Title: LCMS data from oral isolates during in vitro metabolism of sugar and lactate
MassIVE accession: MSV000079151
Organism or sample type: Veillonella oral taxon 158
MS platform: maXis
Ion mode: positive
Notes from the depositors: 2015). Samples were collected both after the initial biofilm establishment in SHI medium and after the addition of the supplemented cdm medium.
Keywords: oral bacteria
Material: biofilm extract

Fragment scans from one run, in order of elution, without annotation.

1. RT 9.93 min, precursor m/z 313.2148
95.1104 14
99.0793 20
109.1028 13
111.1223 15
116.9707 15
139.1093 14
147.1176 13
163.0077 14
179.1420 29
193.1571 13
203.1791 14
204.1021 14
207.1716 15
215.9228 13
219.0957 14
220.2135 14
235.1299 14
245.2270 13
253.2515 18
263.2346 35
266.2829 14
267.2158 17
295.2716 13
299.2574 21
300.2589 15
307.0770 14
311.1954 20
313.2132 100

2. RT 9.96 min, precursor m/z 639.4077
111.0132 14
150.1261 15
156.0478 11
161.1303 12
217.1177 11
229.0964 12
243.1220 11
264.1698 13
290.9285 12
302.1517 11
321.2103 13
327.1754 13
327.2183 13
327.2449 11
336.0408 11
341.2040 13
353.2641 20
354.2647 15
365.1299 15
386.4155 11
449.2510 14
518.2985 11
544.0280 13
564.4360 14
574.5043 14
577.3460 12
598.1791 13
639.4054 100

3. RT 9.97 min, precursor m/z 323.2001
100.9903 21
104.0572 30
119.0810 21
163.1145 25
168.0596 21
187.1543 26
193.9950 33
197.1064 23
199.9328 31
203.1055 24
216.1833 21
217.1969 23
225.1673 21
240.0998 24
259.2472 22
265.1199 33
275.2665 24
278.1026 29
284.0215 31
284.2865 21
287.1931 22
297.9461 27
303.2327 26
303.2599 23
304.2380 21
321.1855 21
321.2279 39
323.1974 100

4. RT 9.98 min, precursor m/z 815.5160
95.0872 6
98.9848 8
158.9576 5
180.1023 5
184.0726 54
185.0809 5
217.0034 6
270.1126 8
284.9647 6
327.2414 6
365.9138 6
415.8387 5
455.1422 5
457.2496 6
469.8347 5
507.3025 6
517.9544 6
541.3300 8
572.0124 7
575.4924 6
606.9630 5
739.8419 5
780.2863 6
785.3422 6
797.6881 6
811.6698 9
813.6779 26
815.5079 100

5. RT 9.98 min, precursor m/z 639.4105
134.9995 6
140.0828 7
173.1308 7
184.1039 7
243.9327 7
301.1428 12
301.2220 7
302.1428 15
308.3270 6
309.3342 7
311.3150 7
313.2115 6
323.1992 13
328.6903 9
337.1071 9
353.2680 8
359.1213 8
359.2141 13
360.2257 9
363.2917 7
365.1410 13
382.9846 7
428.8526 7
459.8758 6
495.3436 7
551.3685 7
553.2861 6
639.4058 100

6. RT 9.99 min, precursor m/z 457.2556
122.0541 6
138.0550 4
150.0877 17
164.1073 9
165.1127 4
172.1136 4
178.1203 9
192.1340 6
220.1705 5
221.1725 16
225.0448 4
236.1579 15
237.1658 7
260.0750 4
272.1245 5
285.1352 40
285.8185 4
286.1401 7
296.9849 5
343.1114 5
387.4607 6
415.9764 4
419.3400 4
423.3229 5
427.2461 4
438.2589 4
447.2411 4
457.2534 100

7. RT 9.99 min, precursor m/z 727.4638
97.0989 4
168.9352 4
259.1190 4
271.1536 3
272.8867 4
288.1448 4
311.1955 5
343.2257 5
346.2446 4
353.2603 3
359.1239 4
415.2502 5
423.5195 4
439.2343 5
440.3445 4
449.1118 4
450.2766 4
464.2561 3
559.0211 5
611.2555 4
615.7956 3
641.3551 4
652.9445 3
661.2293 3
671.0348 4
690.4073 3
690.9826 4
727.4580 100

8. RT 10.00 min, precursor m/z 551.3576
127.0320 8
142.0090 7
149.0210 8
149.0988 9
189.1278 7
249.9339 7
251.1214 9
261.1476 8
301.2218 7
321.0141 7
322.1312 9
323.1893 9
327.2305 7
335.1731 8
343.2183 8
347.7534 6
373.2287 6
388.7114 7
421.0820 7
455.9745 8
479.2725 6
490.0151 8
511.3310 7
530.9706 8
535.2970 9
548.3395 7
549.3559 7
551.3550 100

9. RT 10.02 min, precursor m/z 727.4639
171.0544 2
243.1260 2
266.1594 3
287.1451 2
302.1308 3
303.1701 4
327.2315 3
328.2355 2
349.1576 2
353.2751 3
381.1714 2
416.1833 3
423.3391 2
452.2634 2
462.8805 2
466.3767 3
483.3022 3
504.9246 2
562.0269 2
566.3807 2
590.5516 2
606.5507 2
608.5472 2
641.8043 2
644.0045 3
679.9362 2
698.0786 3
727.4586 100

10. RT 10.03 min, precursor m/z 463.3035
119.0852 7
143.0830 8
157.0587 11
162.9949 7
172.0639 7
203.0542 8
286.9197 8
288.9865 8
320.1089 8
327.2258 16
329.2061 11
341.2595 7
342.1718 11
345.2601 7
354.1435 7
379.9368 6
390.0975 7
391.2029 8
393.9670 7
406.1914 7
407.3635 6
412.1372 7
415.1770 7
416.8941 9
417.2193 9
429.3469 7
461.2463 7
463.3049 100

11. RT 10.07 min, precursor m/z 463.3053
142.0587 6
156.0775 5
199.0909 5
210.0472 4
218.0702 5
219.0779 5
235.1664 5
257.0789 4
257.1044 5
287.0207 4
315.1291 4
327.1474 5
327.2269 5
328.9136 4
332.2934 5
348.8340 5
355.1328 5
384.2236 5
400.2050 7
406.1672 4
407.0661 5
416.2035 4
417.2638 5
423.0238 5
423.2244 5
441.8196 5
461.2804 5
463.3005 100

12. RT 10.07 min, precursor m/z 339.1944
107.0874 8
124.9989 10
130.0645 7
130.1576 9
135.0086 7
156.1795 10
163.0762 7
174.1849 8
187.0778 9
225.1253 8
225.1671 7
225.2268 9
227.0764 8
230.2505 11
271.1534 9
276.9419 8
291.1625 7
299.2033 10
301.0938 10
310.3211 10
323.2320 7
324.3601 7
325.2388 11
337.1054 13
337.1714 8
337.2309 11
337.2631 8
339.1917 100

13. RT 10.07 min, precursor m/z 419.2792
125.0969 6
136.9253 6
140.0497 7
149.0233 9
158.1104 10
162.0941 6
169.1033 9
184.0712 6
194.1056 9
202.9946 8
227.0884 6
256.1289 8
264.2710 7
290.1785 6
310.0483 9
321.2136 8
327.2338 7
328.2282 6
329.0183 6
343.2217 7
352.9422 8
397.8952 7
398.0938 6
399.7791 6
409.1568 8
415.2012 7
417.3370 9
419.2736 100

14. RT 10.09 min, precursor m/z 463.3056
136.0583 3
156.0727 3
158.9626 4
171.0616 3
172.0692 3
186.0857 4
189.0703 3
189.1223 3
199.0959 3
215.0917 5
243.1259 3
248.8904 4
289.1423 4
326.1262 3
337.1620 4
340.2163 3
343.0819 3
355.1143 3
377.1785 3
381.1910 3
386.1026 4
391.1991 3
410.1924 3
415.2462 3
419.2708 3
436.2239 3
461.2038 3
463.3030 100

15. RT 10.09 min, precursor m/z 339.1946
135.0041 5
139.0201 6
168.9146 5
178.0250 6
185.1313 5
211.1072 6
230.2415 7
249.8961 7
257.2163 5
258.9364 5
264.8754 6
284.0348 5
287.2334 5
289.1558 8
291.2374 7
294.1417 5
294.9546 5
296.9232 5
298.1247 5
308.6869 8
310.2994 6
321.1746 6
332.6638 6
337.1015 9
337.1653 5
337.2686 14
337.3018 6
339.1927 100

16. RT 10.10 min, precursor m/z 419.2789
138.1299 6
153.9196 5
222.1790 4
236.9003 5
261.2216 4
262.2164 4
262.9775 4
286.1093 6
297.2800 4
299.8970 4
308.9282 4
317.2102 4
320.9749 4
322.1955 7
328.2285 4
329.2402 4
341.1898 5
345.1567 4
361.2234 5
375.2114 4
379.1848 4
381.1172 4
383.2025 4
388.2799 4
397.2210 5
399.2937 5
415.9481 4
419.2734 100

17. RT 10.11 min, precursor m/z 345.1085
105.0400 4
156.1371 14
157.1911 3
163.0846 7
170.1922 3
174.1862 3
212.2307 2
213.2349 2
229.1085 3
230.8650 3
239.1201 3
273.9431 3
283.2743 3
285.2234 2
285.9532 3
286.9671 4
307.2282 3
312.6718 3
320.0593 3
325.2751 3
327.2738 2
333.0488 2
336.1467 2
342.3783 5
342.7061 3
343.2213 13
343.3763 10
345.1065 100

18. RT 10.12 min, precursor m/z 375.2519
117.0591 9
135.1221 11
157.0414 8
171.0370 8
177.0969 8
189.0622 10
197.0952 8
204.0823 8
208.0504 13
233.2236 11
258.8948 8
280.0808 8
283.1367 8
297.1256 9
304.9569 8
312.1512 10
328.6505 9
333.2340 8
342.1758 10
347.2231 10
348.1248 8
358.3056 10
362.2076 10
362.2379 9
363.1210 8
364.8866 11
373.3634 9
375.2488 100

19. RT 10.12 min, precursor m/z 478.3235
107.0528 13
119.0354 15
135.0088 13
149.0624 11
153.0690 9
156.8868 10
157.0800 9
159.0002 9
159.1207 10
173.0836 13
184.0768 9
249.0381 9
265.1281 10
345.1068 12
373.2365 9
391.7977 10
401.1337 11
412.2022 11
429.1617 11
432.1849 11
434.2620 17
435.0859 9
448.2860 10
449.2794 17
457.3035 10
475.3942 11
476.3252 12
478.3226 100

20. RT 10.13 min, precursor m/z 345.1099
100.0734 1
156.1375 11
157.1419 1
165.1439 1
233.0685 1
302.9063 1
313.1611 1
317.1428 1
323.1428 1
325.2219 1
335.1694 1
341.1898 1
342.3698 2
343.2210 3
343.3758 2
345.1066 100

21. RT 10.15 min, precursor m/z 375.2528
149.1328 8
184.0747 8
198.0798 11
198.9687 8
219.1016 9
234.1849 9
241.9597 9
246.9882 11
260.9675 9
271.2126 14
276.0354 10
319.0026 9
322.1276 9
323.0212 11
326.6511 9
341.1717 10
342.1658 20
342.6691 9
342.7281 11
343.6756 14
350.6542 13
351.1649 10
354.1848 9
356.3508 9
364.9511 9
372.7123 9
373.3542 10
375.2504 100

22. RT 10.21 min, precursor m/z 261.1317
108.0514 8
115.0031 11
133.0961 7
136.9790 13
145.0177 18
154.0553 11
162.0739 7
171.1201 10
172.9395 8
186.8465 7
187.0261 8
189.1304 9
198.2225 8
199.2241 10
199.9326 10
203.1336 8
203.1847 7
219.1663 8
227.1274 9
235.0139 9
238.1515 7
243.1746 6
249.1195 10
251.0771 7
259.0963 7
259.2341 9
259.2776 7
261.1310 100

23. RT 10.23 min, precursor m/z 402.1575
95.0482 11
130.0769 11
134.1014 11
135.0062 11
135.1196 12
151.1469 13
157.1026 18
159.0754 12
159.1153 16
161.0974 12
167.9940 22
171.1123 20
175.1489 24
176.1498 11
177.1246 12
189.1647 12
191.1447 18
199.1483 26
217.1601 17
235.1662 44
236.1760 12
255.0535 11
319.9771 13
345.2452 17
357.9889 12
368.0026 13
369.1602 12
402.1551 100

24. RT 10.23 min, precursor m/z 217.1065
98.9743 15
104.0063 14
127.1127 10
139.0176 13
142.0753 9
154.0158 15
165.0901 12
174.8974 10
176.0125 10
181.0194 10
183.0978 11
185.0933 9
187.0860 14
189.1003 7
191.1777 11
193.2498 8
194.1029 17
202.0034 9
203.7808 6
215.0813 11
215.1105 9
217.1039 100

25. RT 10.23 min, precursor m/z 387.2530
113.9639 9
125.0524 13
134.0991 10
147.0499 9
153.0663 10
156.1347 11
161.1327 8
187.1404 9
196.1160 21
214.0623 9
214.1279 10
228.9667 9
234.9651 10
260.0692 11
269.1548 13
270.2713 10
315.0055 9
320.9782 10
327.2260 24
328.2246 9
331.2277 11
345.1064 28
345.1897 9
366.2904 9
385.2182 11
385.2784 14
385.3675 10
387.2475 100

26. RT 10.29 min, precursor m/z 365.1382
125.0925 13
182.0571 15
200.0284 12
225.0925 15
233.0624 13
242.9730 15
279.1355 13
287.2333 19
291.1864 13
297.8772 15
303.2249 11
308.2323 14
313.2068 11
323.2465 13
325.1743 12
325.2139 100
326.2164 19
327.2310 64
329.2350 14
331.2504 14
336.6794 12
341.2008 14
341.7413 16
342.2197 14
343.2135 16
352.7329 15
363.2497 15
365.1351 99

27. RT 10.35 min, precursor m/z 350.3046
146.9341 7
149.1352 10
153.0516 5
155.0871 8
155.1045 6
164.1148 7
171.0811 9
177.1630 7
178.0249 6
190.0155 7
220.9288 7
243.2212 6
245.1899 6
252.9222 7
261.1218 8
271.9373 7
293.1628 7
318.2068 6
323.2286 7
327.2304 6
327.9328 7
337.7246 9
339.2321 8
340.7230 8
345.8557 6
346.8780 6
348.1394 6
350.3004 100

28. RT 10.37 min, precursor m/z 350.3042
162.0840 5
184.0767 6
205.9457 6
211.0898 4
216.8684 5
227.1304 5
251.0866 5
255.9602 7
256.8748 4
264.2667 6
265.2738 6
266.1400 8
272.8800 6
273.1036 6
299.1976 4
309.2184 5
317.9228 5
324.8873 5
325.1097 8
325.1779 8
327.9327 5
335.1620 5
335.2094 6
335.9932 6
341.1970 5
348.2545 5
348.2894 4
350.3018 100

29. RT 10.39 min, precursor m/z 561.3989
124.1194 7
169.0128 12
172.1239 9
188.9690 8
219.1368 5
228.0281 9
269.2202 6
270.3173 9
270.9766 7
287.1355 6
293.1457 6
325.1783 7
325.2102 8
327.2231 9
328.2463 6
337.1141 7
351.8999 11
403.0768 5
407.3715 7
409.2414 12
421.1635 6
469.0969 6
491.3110 5
498.9055 5
516.8539 5
532.2965 7
535.3635 5
561.3966 100

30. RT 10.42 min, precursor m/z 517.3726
106.0705 6
133.1008 5
150.1455 5
197.1230 4
214.9705 4
229.1204 5
241.1524 5
260.0744 4
284.9612 5
289.1253 4
290.1719 4
317.1073 5
327.2160 4
332.0215 5
397.1772 4
415.1812 4
425.8202 4
426.3132 5
428.8646 5
453.2714 5
457.0800 4
466.6648 6
473.2008 5
473.2724 4
480.3143 4
485.2073 4
487.8588 4
517.3689 100

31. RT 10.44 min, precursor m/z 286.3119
109.1016 5
117.0720 4
119.0869 6
133.1019 4
134.1038 4
156.9666 4
157.1012 6
159.0780 4
163.9900 4
175.1188 4
183.1303 4
185.1309 4
189.1279 4
197.0588 4
199.1400 5
200.2030 4
201.1306 4
206.9983 4
227.1066 4
238.9817 4
243.1531 4
244.1803 4
247.2068 5
257.1909 4
259.2440 4
269.2256 8
284.2797 5
286.3103 100

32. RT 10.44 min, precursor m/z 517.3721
159.0680 14
202.0008 14
226.9267 9
241.1154 10
291.2375 10
293.1494 14
307.1957 11
314.9978 13
315.1507 12
316.9728 9
329.2281 11
338.8962 10
341.9660 15
377.2111 12
378.8478 9
434.9572 11
451.7729 12
477.2097 14
477.3390 10
477.3463 17
477.5184 10
478.3277 12
479.3467 11
479.4513 10
496.8809 11
515.3035 11
515.6063 9
517.3705 100

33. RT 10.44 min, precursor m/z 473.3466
107.0486 5
129.9784 5
162.9417 6
173.0807 6
191.9909 6
192.9955 4
223.9684 4
225.9654 6
241.1927 5
270.9735 5
287.2504 6
299.1668 4
300.2004 4
306.0213 11
308.0245 5
315.9496 5
327.2291 5
409.1572 6
409.1894 4
409.9950 4
420.3066 4
428.7618 4
432.5159 5
443.0298 4
448.2604 4
451.2443 5
471.3327 9
473.3418 100

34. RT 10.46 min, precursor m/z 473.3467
149.0575 4
171.0083 5
172.1176 4
173.0732 4
174.1430 5
178.0144 5
191.9928 6
192.1422 4
198.1274 5
211.1044 5
230.0160 4
298.9156 6
305.2141 5
307.0282 6
320.9250 4
345.1346 6
351.9785 5
400.9662 4
417.2683 5
425.8039 5
426.8254 5
428.1932 4
455.3161 5
467.5295 5
470.3480 4
471.2658 6
471.3476 5
473.3439 100

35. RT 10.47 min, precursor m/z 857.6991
135.0064 12
222.0722 8
226.9536 9
268.9363 10
282.9457 8
291.9375 8
327.2289 100
328.2345 20
365.1299 9
380.9230 9
408.9720 8
413.3100 7
443.1722 10
453.8819 9
460.8833 10
483.1056 8
487.2481 7
493.2895 9
494.3376 10
536.7969 7
553.4620 20
651.2421 8
670.0764 13
696.1348 10
747.7388 8
801.2498 7
803.6796 7
817.0839 10

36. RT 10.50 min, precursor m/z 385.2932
139.1187 7
151.0565 8
172.1149 7
189.1086 7
201.1136 7
234.1118 7
237.1576 7
238.0534 7
252.0653 7
262.9485 6
266.1043 6
270.0209 8
275.2358 7
288.0739 6
313.2119 8
320.9713 8
325.2106 8
327.2292 29
328.2351 10
329.2496 7
342.2383 8
343.2170 12
344.2256 7
350.0210 7
366.3687 13
373.2299 7
383.2586 8
385.2901 100

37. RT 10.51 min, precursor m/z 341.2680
140.9131 4
149.1304 6
149.9603 7
158.9274 3
163.0814 5
171.1567 10
207.0984 7
276.1180 6
280.9140 6
284.2427 6
297.2079 7
297.8773 8
301.2253 9
303.8977 6
305.1375 4
305.1827 7
318.7396 6
319.1910 6
321.8062 4
322.2847 7
323.1947 12
325.2139 5
328.0013 7
335.1621 5
339.2772 4
339.3358 5
341.2647 100

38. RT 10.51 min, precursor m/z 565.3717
139.1116 15
142.0565 12
155.0673 10
199.0966 14
215.0931 11
241.1586 14
241.9566 10
246.9288 10
259.9301 12
261.1048 16
267.1117 11
280.1440 17
295.8884 12
308.9596 12
323.1964 12
327.2241 17
328.3438 11
328.9716 16
363.1853 12
368.9234 11
386.8380 11
398.8488 14
420.8860 11
468.8945 12
480.2533 15
540.1865 11
544.8544 12
565.3680 100

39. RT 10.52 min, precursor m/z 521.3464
136.9302 13
171.1098 9
247.1039 13
296.2034 12
297.0603 10
297.1735 10
303.7104 14
338.9840 10
343.2220 11
351.1277 17
362.2340 9
364.9168 10
368.9961 16
381.1948 10
401.9231 9
407.9181 12
442.2173 10
448.2560 11
451.2906 10
475.0946 14
479.2202 11
479.2943 11
483.0092 12
502.1113 11
518.6836 11
519.2639 11
519.3864 13
521.3446 100

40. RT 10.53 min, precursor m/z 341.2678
95.0832 9
158.9751 9
184.9418 7
197.9705 9
208.1651 8
211.0985 10
211.1418 7
219.8652 9
254.2495 13
255.2507 7
257.1492 7
280.1806 8
281.1909 8
282.2732 9
285.1157 7
296.3404 7
301.2148 9
310.8234 8
312.1299 8
317.1640 7
320.3084 8
323.1939 13
324.1989 7
330.0770 9
339.1932 8
339.2332 15
339.3248 8
341.2671 100

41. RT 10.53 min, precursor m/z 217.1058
134.1037 9
139.1515 8
165.0109 9
165.0595 12
185.0338 9
193.1143 12
195.1274 10
196.0208 7
199.1343 7
208.0159 7
214.7692 9
215.0230 10
217.1033 100

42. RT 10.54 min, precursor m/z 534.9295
116.0577 13
152.9482 13
163.9109 12
171.0016 19
172.1135 15
184.0755 15
191.9935 100
193.0000 13
193.9922 12
223.9670 22
262.9697 12
285.2703 11
303.8907 12
306.0172 68
307.0193 23
308.0209 19
314.8750 14
340.8883 12
350.9039 12
399.9110 27
400.9062 12
401.9067 19
420.3757 14
444.3165 13
482.4888 16
515.3801 13
532.3852 16
534.9227 76

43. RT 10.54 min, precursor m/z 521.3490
95.0832 11
142.0564 12
184.0808 12
189.0757 10
201.1078 10
209.9780 12
231.0947 11
262.9161 9
266.1465 11
270.3185 11
285.1795 10
292.0802 10
297.1323 11
322.9281 12
341.2559 14
350.9188 11
370.9138 10
384.0443 9
417.1624 9
421.2208 18
434.9818 10
436.2362 10
454.8616 11
463.3388 12
469.8257 14
500.1188 9
519.7855 10
521.3451 100

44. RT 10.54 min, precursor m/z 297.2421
109.1111 13
113.1009 13
143.0901 11
153.1304 14
172.1159 12
191.1447 13
193.0922 13
203.9429 13
216.0895 11
223.1500 12
226.9535 12
232.9348 12
239.2400 10
240.9484 12
241.1307 11
248.2408 12
250.9371 12
254.2628 16
258.2810 12
261.0928 12
263.2260 10
273.1431 15
275.2522 12
278.0792 14
281.2009 11
282.2730 11
283.0126 11
297.2398 100

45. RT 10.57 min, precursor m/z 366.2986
142.1205 13
179.1447 11
184.0794 15
198.1820 24
216.1656 17
224.0219 11
230.2514 13
236.1748 14
254.0439 12
255.1680 12
277.8437 15
287.3109 14
309.1905 12
309.2955 11
324.1775 12
325.2319 23
327.2308 100
328.2301 26
329.6541 14
332.2246 15
333.2769 28
334.2773 12
341.7009 11
345.1345 13
350.2667 15
359.2365 11
361.2082 13
366.3000 60

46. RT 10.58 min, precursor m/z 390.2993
149.0453 10
159.1131 8
172.9514 8
213.1652 7
220.9614 7
228.1394 7
228.9849 9
250.1780 8
287.2435 8
290.1550 9
308.8687 8
311.0024 7
324.2026 11
324.8694 8
325.2211 10
329.2207 9
329.2532 9
334.8343 8
339.0023 10
343.1298 7
346.9856 7
348.6558 12
349.9912 10
362.2605 7
365.1450 8
367.0108 9
388.0250 7
390.2986 100

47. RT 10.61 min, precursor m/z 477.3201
107.0484 10
119.0918 8
137.1352 8
143.1021 9
172.1136 12
173.0724 15
242.1641 8
275.2292 9
306.8364 10
307.0177 8
309.2045 9
322.2562 9
332.0034 8
350.8890 10
366.2259 8
381.1638 9
387.2022 9
389.1981 10
394.1055 9
407.1989 12
434.3222 8
435.2767 9
442.7365 14
468.2828 9
470.0933 8
475.2422 8
475.3201 21
477.3159 100

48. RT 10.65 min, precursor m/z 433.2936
105.0686 13
118.9203 12
149.0964 12
155.0625 11
156.1349 10
174.9924 14
179.1368 12
184.0755 10
219.1371 10
228.0163 11
228.8796 12
244.1379 10
311.2993 12
312.2920 11
327.9186 11
348.9608 11
373.2520 12
374.2023 10
381.2611 10
385.7196 10
389.1786 16
411.2896 10
411.9760 11
416.1766 32
416.3827 12
423.3191 10
430.3858 22
433.2891 100

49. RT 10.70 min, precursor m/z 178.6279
97.9905 97
101.9868 93
112.9573 74
118.0150 78
121.0788 79
130.1216 67
135.0968 62
135.1130 34
148.1164 100
158.9578 52
167.1657 81
168.1139 63

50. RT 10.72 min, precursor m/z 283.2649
105.0687 13
128.0594 9
129.0862 8
139.0907 12
145.0995 8
169.1037 9
175.1111 7
210.1371 4
213.1220 8
215.1606 7
221.0475 10
223.1465 9
229.1539 7
253.1886 4
268.2974 6
280.8210 6
280.9612 4
283.2643 100

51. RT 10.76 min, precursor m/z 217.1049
115.9614 11
116.9536 8
165.0648 14
174.0643 9
196.0266 10
200.0145 8
200.1383 10
206.1088 11
208.1452 11
215.1166 9
217.1036 100
